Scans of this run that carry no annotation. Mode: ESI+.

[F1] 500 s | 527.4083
133.085: 3
249.063: 3
339.286: 4
518.887: 23
519.391: 6
519.888: 4
520.395: 4
521.359: 5
521.867: 5
522.350: 3
524.360: 100
524.860: 73
525.363: 29
525.861: 9

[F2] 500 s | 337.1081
150.137: 7
268.098: 5
274.276: 5
293.174: 6
337.104: 100

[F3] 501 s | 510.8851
115.110: 42
117.090: 37
173.152: 100
174.155: 27
214.154: 22
231.194: 49
233.175: 34
243.176: 34
269.717: 52
291.217: 19
298.735: 30
507.866: 33
508.368: 21
510.890: 97

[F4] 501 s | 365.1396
133.101: 78
164.074: 100
243.098: 63
338.912: 78
348.287: 81

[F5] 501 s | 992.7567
121.101: 7
148.118: 7
153.085: 6
161.131: 6
183.108: 7
253.282: 6
297.226: 6
341.207: 6
369.781: 6
513.356: 8
613.266: 7
976.772: 7
990.740: 7
992.748: 100

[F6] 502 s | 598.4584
115.077: 10
157.120: 9
233.171: 10
291.217: 9
329.299: 9
455.230: 9
533.377: 11
579.473: 11
589.946: 17
590.438: 13
590.943: 14
595.929: 13
596.507: 44
598.452: 100

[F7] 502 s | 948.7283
117.094: 3
186.123: 3
227.197: 3
232.202: 3
283.265: 4
302.224: 3
337.110: 3
569.821: 3
648.361: 3
870.555: 3
931.687: 5
932.702: 3
946.726: 8
948.721: 100

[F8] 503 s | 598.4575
117.091: 26
123.109: 11
157.122: 17
215.164: 11
233.172: 13
589.935: 71
590.442: 29
590.943: 12
593.416: 15
593.924: 12
595.922: 15
596.440: 12
596.504: 47
598.449: 100

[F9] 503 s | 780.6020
115.071: 9
115.110: 19
117.087: 8
173.153: 15
215.129: 13
229.155: 9
233.173: 8
291.219: 6
465.379: 6
772.084: 10
777.578: 6
778.267: 6
778.549: 6
780.594: 100

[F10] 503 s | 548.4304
173.153: 14
231.196: 13
233.174: 8
243.173: 8
269.718: 7
298.737: 7
327.762: 8
328.261: 7
513.360: 7
539.910: 58
540.414: 34
540.916: 11
542.889: 14
548.423: 100

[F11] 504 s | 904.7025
133.087: 3
174.154: 4
228.262: 4
282.209: 3
309.215: 3
399.201: 3
421.311: 4
465.863: 3
857.586: 3
887.678: 7
889.656: 3
900.653: 5
902.125: 5
904.690: 100

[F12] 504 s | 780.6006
115.112: 9
117.089: 10
161.093: 5
173.153: 26
175.132: 8
195.134: 5
231.193: 13
233.177: 7
294.214: 4
319.091: 5
352.840: 4
465.362: 5
777.584: 6
780.594: 100

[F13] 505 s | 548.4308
115.111: 14
117.089: 9
173.154: 18
175.132: 6
231.195: 12
269.718: 10
270.217: 8
298.743: 7
539.913: 87
540.413: 55
540.913: 23
542.391: 17
542.891: 10
548.426: 100

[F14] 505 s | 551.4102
115.110: 18
173.151: 21
175.132: 13
214.157: 12
231.195: 17
539.913: 52
540.414: 61
540.918: 22
542.387: 36
542.891: 30
548.425: 41
548.927: 71
549.427: 32
551.405: 100

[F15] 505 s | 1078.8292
117.091: 3
125.096: 2
159.151: 2
173.154: 2
175.129: 2
189.072: 2
231.193: 2
375.206: 2
550.342: 2
965.576: 2
979.726: 2
1061.797: 2
1076.749: 3
1078.820: 100

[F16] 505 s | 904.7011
107.090: 10
127.076: 9
131.068: 9
173.151: 11
232.205: 9
233.173: 19
273.200: 9
349.256: 12
364.797: 9
406.804: 10
513.360: 9
887.650: 11
901.647: 13
904.692: 100

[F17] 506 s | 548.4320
115.111: 9
117.090: 7
173.153: 21
231.195: 11
243.175: 6
269.718: 14
298.738: 7
327.760: 6
539.911: 70
540.414: 41
540.915: 19
542.390: 18
542.892: 12
548.426: 100

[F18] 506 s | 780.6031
115.112: 26
117.091: 13
173.152: 32
175.133: 16
231.193: 17
233.177: 14
393.295: 100
394.300: 25
413.266: 40
414.269: 15
445.313: 8
465.375: 8
772.073: 12
772.575: 18

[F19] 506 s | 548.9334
115.111: 21
117.089: 12
173.152: 36
231.194: 15
233.173: 13
269.719: 14
272.196: 9
298.738: 14
539.912: 100
540.414: 71
540.915: 27
542.390: 38
542.891: 19
548.927: 87

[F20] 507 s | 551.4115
115.111: 12
173.153: 23
231.194: 10
269.719: 8
539.913: 50
540.414: 53
540.915: 21
542.389: 37
542.892: 18
543.393: 8
548.426: 68
548.928: 69
549.430: 29
551.405: 100

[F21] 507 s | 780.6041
115.113: 6
117.089: 10
173.152: 15
174.158: 3
175.129: 10
231.194: 4
233.174: 4
393.298: 28
413.265: 12
414.268: 4
773.089: 4
777.573: 10
778.570: 7
780.595: 100

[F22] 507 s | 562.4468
115.109: 11
173.154: 12
231.192: 10
550.873: 11
553.931: 29
554.433: 30
554.934: 13
558.893: 16
559.356: 24
559.394: 23
559.889: 18
560.364: 15
560.402: 9
562.441: 100

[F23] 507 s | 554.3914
115.111: 11
173.152: 14
214.154: 12
231.194: 7
243.176: 7
272.197: 7
542.390: 14
542.892: 24
543.391: 16
550.904: 73
551.406: 100
551.906: 49
552.408: 19
554.384: 32

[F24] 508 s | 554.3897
115.111: 8
173.152: 16
214.154: 13
231.195: 7
243.175: 11
272.195: 12
542.390: 17
542.892: 26
543.393: 18
550.903: 71
551.405: 100
551.907: 65
552.408: 23
554.384: 40

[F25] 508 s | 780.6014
115.111: 8
117.091: 6
173.154: 11
174.156: 2
175.131: 9
231.196: 4
233.172: 6
387.270: 2
413.269: 2
503.355: 2
538.426: 2
777.570: 15
778.568: 13
780.594: 100

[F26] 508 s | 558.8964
115.110: 10
173.152: 15
175.143: 7
193.142: 10
231.192: 13
251.163: 14
281.183: 9
289.236: 13
550.375: 36
550.878: 30
551.379: 13
553.928: 27
555.381: 15
558.892: 100

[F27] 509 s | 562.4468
115.110: 10
173.153: 15
231.193: 12
247.047: 8
550.374: 11
553.927: 28
554.427: 19
554.931: 9
558.892: 19
559.388: 33
559.888: 26
560.361: 16
560.862: 9
562.439: 100

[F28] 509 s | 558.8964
115.109: 15
173.152: 16
233.175: 10
280.186: 8
309.199: 12
539.911: 10
550.376: 34
550.882: 19
551.375: 27
553.928: 39
554.432: 14
554.931: 10
555.386: 19
558.890: 100

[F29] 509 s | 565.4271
173.155: 23
233.180: 11
539.913: 16
542.386: 12
553.925: 25
554.430: 12
554.928: 14
561.876: 34
562.370: 12
562.441: 100
562.942: 93
563.445: 48
563.871: 10
565.422: 71

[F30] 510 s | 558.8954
115.111: 9
173.152: 14
231.194: 14
289.233: 9
309.201: 9
338.223: 8
539.913: 12
550.377: 41
550.877: 35
551.383: 23
553.927: 25
554.428: 9
554.891: 8
558.890: 100

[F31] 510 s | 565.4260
115.111: 9
173.151: 15
199.134: 7
231.196: 10
540.915: 7
553.926: 12
554.428: 16
554.930: 13
561.872: 16
562.374: 12
562.440: 67
562.943: 100
563.444: 44
565.420: 90

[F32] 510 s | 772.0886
115.111: 18
117.092: 17
173.154: 46
175.133: 27
231.193: 38
232.192: 12
233.174: 17
270.220: 12
289.240: 18
298.739: 25
299.244: 17
327.765: 12
385.804: 12
772.081: 100

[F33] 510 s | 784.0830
115.111: 11
173.154: 23
174.155: 4
175.132: 6
231.195: 10
233.175: 7
289.231: 4
772.080: 4
772.581: 8
780.593: 73
781.095: 100
781.596: 66
782.097: 28
784.073: 48

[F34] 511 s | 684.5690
121.066: 4
133.086: 5
177.110: 7
253.291: 5
298.732: 6
341.342: 7
353.212: 4
383.318: 4
385.359: 6
415.246: 7
667.536: 39
668.540: 17
669.537: 7
684.563: 100

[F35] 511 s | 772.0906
115.110: 56
117.091: 52
173.153: 100
174.157: 37
231.194: 53
233.174: 34
269.717: 32
272.195: 24
289.234: 33
291.217: 26
298.741: 50
349.257: 34
356.782: 32
385.802: 24

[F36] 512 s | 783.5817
115.111: 9
117.090: 8
173.153: 16
174.157: 2
175.131: 4
231.195: 6
233.172: 4
269.717: 3
772.085: 3
772.580: 3
780.593: 100
781.095: 99
781.598: 49
783.574: 73

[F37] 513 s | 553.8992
115.110: 5
173.152: 12
214.154: 10
231.193: 4
243.175: 6
272.194: 5
301.216: 7
330.235: 4
542.388: 14
542.894: 27
543.393: 9
550.904: 65
551.405: 100
551.908: 35

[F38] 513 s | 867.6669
115.112: 12
116.115: 6
117.090: 10
173.153: 22
174.156: 6
175.135: 5
227.202: 4
231.191: 12
233.175: 13
234.177: 5
255.229: 4
291.215: 7
786.042: 6
867.656: 100

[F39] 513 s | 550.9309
115.111: 21
173.152: 40
231.195: 21
233.174: 18
269.718: 19
539.912: 89
540.413: 81
540.914: 35
542.391: 37
542.892: 24
543.390: 14
548.425: 100
548.926: 70
549.428: 24

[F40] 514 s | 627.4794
173.155: 20
330.237: 17
618.142: 16
618.963: 13
619.451: 45
621.432: 20
624.141: 21
624.535: 20
624.795: 29
624.941: 17
625.129: 100
625.459: 75
625.515: 16
627.470: 100

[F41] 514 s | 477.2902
149.131: 7
165.125: 8
235.053: 8
248.947: 8
278.142: 7
298.832: 7
397.225: 8
397.328: 100
398.329: 46
399.331: 9
400.329: 9
459.296: 14
462.445: 10
477.286: 14

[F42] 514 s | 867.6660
115.110: 9
117.089: 11
173.153: 22
174.155: 5
175.131: 6
231.195: 9
233.173: 8
234.175: 4
289.237: 5
291.216: 8
337.103: 4
407.299: 4
543.387: 4
867.655: 100

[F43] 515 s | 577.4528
115.112: 11
117.089: 8
173.152: 24
175.130: 8
233.173: 10
241.196: 8
269.720: 14
295.222: 8
298.738: 12
568.934: 54
569.433: 33
569.935: 24
571.408: 9
577.445: 100

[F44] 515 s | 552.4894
115.111: 23
117.089: 12
133.086: 12
173.152: 41
174.154: 12
177.111: 13
185.135: 12
214.153: 30
231.194: 14
283.175: 21
341.340: 12
535.454: 100
536.459: 37
550.902: 13

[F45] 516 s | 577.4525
115.110: 5
117.090: 9
173.152: 10
233.175: 5
243.175: 6
269.717: 6
298.739: 6
568.932: 32
569.435: 29
569.933: 9
570.436: 5
571.409: 11
571.911: 6
577.446: 100

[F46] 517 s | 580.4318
117.090: 11
173.153: 25
231.194: 12
269.717: 12
568.931: 40
569.436: 32
569.936: 18
570.438: 10
571.412: 9
571.912: 12
577.446: 66
577.948: 77
578.452: 45
580.425: 100

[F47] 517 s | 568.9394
115.110: 21
173.153: 71
175.132: 17
214.153: 14
231.193: 16
233.174: 31
241.199: 14
269.719: 26
298.738: 24
299.237: 16
301.219: 24
327.762: 15
347.278: 16
568.934: 100

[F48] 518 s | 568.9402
115.111: 36
117.091: 16
173.153: 81
175.131: 18
214.153: 11
231.195: 25
233.174: 21
269.718: 32
270.220: 12
289.236: 11
298.740: 20
327.760: 15
405.318: 10
568.933: 100

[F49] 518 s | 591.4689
173.156: 4
231.198: 4
251.178: 4
313.765: 4
333.159: 6
582.950: 8
583.449: 8
583.948: 6
587.918: 7
588.417: 9
588.908: 4
589.383: 5
589.424: 6
591.462: 100

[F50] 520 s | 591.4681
117.089: 3
173.155: 5
231.196: 4
569.438: 3
580.400: 5
582.946: 12
583.454: 10
583.955: 4
587.912: 6
588.084: 3
588.413: 9
588.907: 11
589.404: 4
591.462: 100

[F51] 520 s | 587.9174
115.110: 14
117.091: 6
173.152: 17
231.196: 7
568.924: 6
579.398: 20
579.898: 12
580.403: 5
582.948: 17
583.452: 9
584.402: 9
584.911: 6
585.428: 6
587.912: 100

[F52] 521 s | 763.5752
115.111: 27
117.090: 34
173.152: 100
175.132: 27
231.194: 90
233.176: 35
289.237: 52
291.214: 24
347.280: 24
349.257: 21
407.297: 17
465.338: 23
582.397: 19
761.578: 21

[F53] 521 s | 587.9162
115.110: 7
117.089: 6
173.152: 15
231.194: 8
289.233: 4
347.273: 7
579.399: 21
579.898: 14
580.407: 7
582.948: 21
583.450: 7
584.419: 6
586.095: 6
587.913: 100

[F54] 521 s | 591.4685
115.111: 5
117.091: 4
173.151: 4
174.156: 4
233.172: 4
289.236: 4
580.397: 4
582.950: 9
583.451: 8
587.912: 10
588.411: 12
588.911: 12
589.412: 7
591.462: 100

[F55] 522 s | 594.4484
115.111: 9
173.153: 14
231.164: 5
231.192: 5
568.927: 8
582.947: 16
583.452: 22
590.891: 12
591.391: 13
591.461: 88
591.901: 7
591.963: 100
592.468: 47
594.440: 78

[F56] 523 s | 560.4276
115.074: 9
115.110: 30
117.090: 31
173.153: 100
174.152: 13
175.131: 43
231.195: 26
233.174: 21
261.206: 7
289.237: 8
291.214: 22
349.257: 15
407.298: 10
465.341: 10

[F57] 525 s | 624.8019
115.111: 16
117.091: 24
173.152: 24
233.174: 20
272.195: 12
301.220: 13
617.470: 29
617.799: 62
618.136: 36
619.120: 34
619.451: 43
620.129: 11
623.142: 97
624.795: 100

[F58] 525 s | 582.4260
115.111: 4
173.153: 10
214.154: 7
243.174: 7
272.196: 4
301.218: 3
330.241: 3
563.376: 2
571.411: 13
571.914: 13
572.415: 3
579.447: 2
579.925: 100
580.427: 74

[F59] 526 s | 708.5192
166.131: 11
327.077: 33
365.132: 23
383.139: 64
384.143: 18
439.203: 70
440.211: 15
441.216: 15
495.265: 54
608.393: 13
663.453: 100
664.453: 40
706.492: 14
708.512: 69

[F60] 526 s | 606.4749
101.098: 7
117.091: 10
173.154: 7
174.141: 10
175.131: 10
232.180: 8
233.171: 11
269.720: 7
539.912: 11
597.958: 25
598.452: 19
598.956: 14
600.436: 7
606.466: 100

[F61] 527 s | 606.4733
115.113: 4
173.152: 10
175.133: 7
203.163: 5
231.195: 6
233.174: 8
291.212: 4
298.735: 4
597.952: 24
598.455: 16
598.955: 11
600.424: 8
601.426: 4
606.468: 100

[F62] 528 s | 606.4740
115.112: 5
117.092: 4
173.152: 10
175.133: 4
231.194: 5
269.719: 4
298.741: 3
327.757: 4
597.953: 17
598.455: 18
598.956: 6
600.431: 4
600.936: 5
606.468: 100

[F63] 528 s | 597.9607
115.110: 35
117.090: 22
173.154: 46
175.131: 17
214.153: 17
231.195: 48
233.177: 18
241.194: 14
269.717: 39
272.195: 13
298.738: 33
301.714: 13
327.759: 16
597.953: 100

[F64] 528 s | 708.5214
251.048: 14
299.738: 17
327.075: 28
365.134: 21
366.134: 17
383.138: 100
384.142: 15
439.203: 80
440.204: 19
495.267: 42
607.392: 18
608.388: 13
663.452: 79
664.455: 35

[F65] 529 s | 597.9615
115.111: 22
117.090: 21
173.152: 76
231.194: 28
232.198: 10
233.173: 23
241.196: 11
269.718: 30
270.220: 12
289.238: 13
298.738: 24
299.241: 17
327.758: 14
597.953: 100

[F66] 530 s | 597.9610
115.111: 38
117.090: 14
173.153: 73
175.131: 11
214.154: 11
231.194: 36
233.173: 27
269.719: 32
270.220: 12
272.196: 12
298.738: 26
327.760: 15
356.780: 11
597.954: 100

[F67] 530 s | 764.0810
115.110: 15
117.090: 31
173.153: 100
174.155: 13
175.131: 30
231.194: 91
233.173: 23
289.235: 28
291.214: 26
347.277: 14
349.254: 21
407.300: 14
465.341: 14
523.379: 14

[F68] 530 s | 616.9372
115.111: 20
117.090: 30
173.153: 55
214.153: 15
231.195: 30
298.740: 29
356.774: 20
405.319: 16
608.421: 27
608.919: 20
611.965: 20
612.473: 23
613.422: 30
616.931: 100

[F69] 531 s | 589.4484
115.111: 42
117.090: 21
159.137: 6
173.153: 100
174.156: 9
175.131: 23
231.194: 27
233.173: 40
291.216: 17
349.258: 9
407.299: 8
465.339: 7
581.427: 10
587.754: 7

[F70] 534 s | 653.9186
265.250: 14
339.288: 100
340.288: 17
357.299: 17
573.433: 24
574.434: 11
603.534: 19
611.424: 21
611.923: 22
612.435: 12
621.544: 36
628.384: 12
639.551: 13
653.914: 14

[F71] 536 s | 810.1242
108.086: 19
115.111: 19
117.091: 25
173.154: 21
365.128: 24
465.366: 29
611.428: 22
611.914: 23
785.546: 21
807.463: 47
807.532: 21
808.452: 28
808.617: 28
810.120: 100

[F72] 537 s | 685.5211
115.073: 14
117.092: 14
157.121: 36
422.336: 11
611.427: 10
611.923: 13
671.755: 11
676.999: 11
677.497: 13
679.988: 13
682.526: 12
682.987: 26
683.488: 22
685.514: 100

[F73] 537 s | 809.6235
99.079: 10
115.113: 8
117.091: 16
173.152: 8
231.196: 16
283.261: 8
291.219: 9
365.133: 14
465.365: 18
611.422: 8
611.780: 8
611.918: 8
807.453: 66
809.617: 100

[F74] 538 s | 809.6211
115.111: 9
117.090: 13
157.108: 5
173.154: 6
175.129: 5
231.196: 13
232.198: 5
233.174: 8
802.065: 6
802.598: 5
806.624: 6
807.449: 41
807.590: 5
809.613: 100

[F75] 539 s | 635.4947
115.111: 5
117.090: 6
173.153: 8
175.130: 4
231.195: 6
233.174: 4
269.716: 3
371.237: 3
626.975: 12
627.474: 16
627.978: 4
629.452: 4
629.956: 4
635.490: 100

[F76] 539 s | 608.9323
115.111: 11
117.091: 10
173.153: 30
175.132: 10
231.196: 12
233.174: 15
597.953: 36
598.456: 37
598.957: 13
600.431: 18
600.932: 22
601.439: 8
606.469: 99
606.969: 100

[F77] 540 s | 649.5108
108.082: 5
173.150: 8
231.196: 8
284.266: 5
307.109: 5
337.104: 9
338.113: 7
551.369: 5
645.958: 14
646.455: 14
646.949: 11
647.482: 14
647.754: 5
649.502: 100

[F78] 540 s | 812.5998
115.112: 7
117.091: 17
157.123: 4
173.152: 16
174.152: 6
175.130: 5
231.197: 8
233.177: 7
349.258: 5
801.106: 4
809.615: 84
810.117: 100
810.617: 78
812.595: 59

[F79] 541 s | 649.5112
115.111: 13
117.089: 6
173.151: 10
231.195: 5
280.181: 6
307.106: 5
337.109: 7
640.991: 8
641.991: 5
645.953: 16
646.455: 15
646.956: 11
647.466: 8
649.503: 100

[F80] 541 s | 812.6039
115.111: 5
117.090: 6
173.152: 15
175.132: 6
231.198: 2
233.174: 7
269.722: 3
291.219: 2
311.221: 2
430.284: 2
809.612: 71
810.116: 100
810.614: 41
812.594: 48

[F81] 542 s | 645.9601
115.110: 13
117.091: 11
173.150: 18
231.193: 7
626.978: 8
637.439: 9
637.943: 16
638.446: 7
640.991: 17
641.501: 8
641.952: 18
642.448: 15
642.957: 10
645.953: 100

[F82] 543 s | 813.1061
115.111: 5
117.090: 5
173.152: 19
175.131: 4
231.196: 7
233.172: 5
291.220: 4
601.423: 4
801.596: 6
809.615: 88
810.115: 100
810.619: 54
811.116: 29
813.095: 41

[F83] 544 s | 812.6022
115.112: 7
117.090: 4
173.153: 12
174.154: 2
175.132: 5
231.193: 7
233.172: 5
371.237: 2
801.107: 3
801.607: 2
809.614: 76
810.117: 100
810.618: 46
812.595: 57

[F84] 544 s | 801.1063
115.112: 24
117.090: 22
173.151: 39
231.193: 23
233.173: 17
243.171: 14
291.221: 9
299.245: 11
327.758: 14
485.338: 12
640.442: 12
640.944: 11
798.094: 15
801.102: 100

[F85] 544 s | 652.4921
115.110: 4
117.089: 6
173.153: 5
231.196: 4
626.975: 4
640.991: 11
641.495: 5
648.934: 7
649.432: 8
649.505: 100
649.933: 6
650.007: 93
650.510: 55
652.485: 45

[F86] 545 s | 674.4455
117.094: 10
311.220: 14
365.136: 20
640.442: 100
640.558: 10
640.945: 95
641.446: 19
641.953: 20
654.929: 12
655.436: 14
658.510: 10
671.489: 31
672.010: 13
672.494: 21

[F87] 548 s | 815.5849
115.112: 5
116.114: 3
117.090: 2
173.152: 11
231.195: 4
233.175: 4
371.242: 3
429.280: 3
811.128: 3
811.617: 6
812.095: 72
812.594: 100
813.097: 58
813.597: 26

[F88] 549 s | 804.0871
115.111: 34
117.090: 30
173.153: 81
174.154: 16
175.134: 17
231.193: 56
233.173: 18
289.236: 16
298.737: 15
327.760: 15
801.100: 90
801.601: 100
802.101: 57
804.079: 34

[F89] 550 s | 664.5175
117.089: 8
173.152: 8
176.138: 5
199.169: 5
231.198: 5
298.743: 4
655.992: 8
656.500: 8
657.000: 6
657.152: 5
657.832: 5
658.485: 7
658.969: 5
664.509: 100

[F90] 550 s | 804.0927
115.112: 33
117.090: 31
173.153: 81
175.132: 18
231.194: 45
233.174: 27
269.718: 18
289.236: 20
298.741: 25
327.760: 18
801.101: 99
801.602: 100
802.102: 68
804.084: 27

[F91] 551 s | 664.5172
99.082: 4
115.111: 6
173.153: 11
175.130: 3
199.166: 2
231.196: 4
233.175: 2
356.781: 2
655.997: 10
656.500: 7
657.004: 3
658.476: 2
659.467: 2
664.510: 100

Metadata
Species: Homo sapiens
Mass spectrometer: maXis
Material: skin swab
Data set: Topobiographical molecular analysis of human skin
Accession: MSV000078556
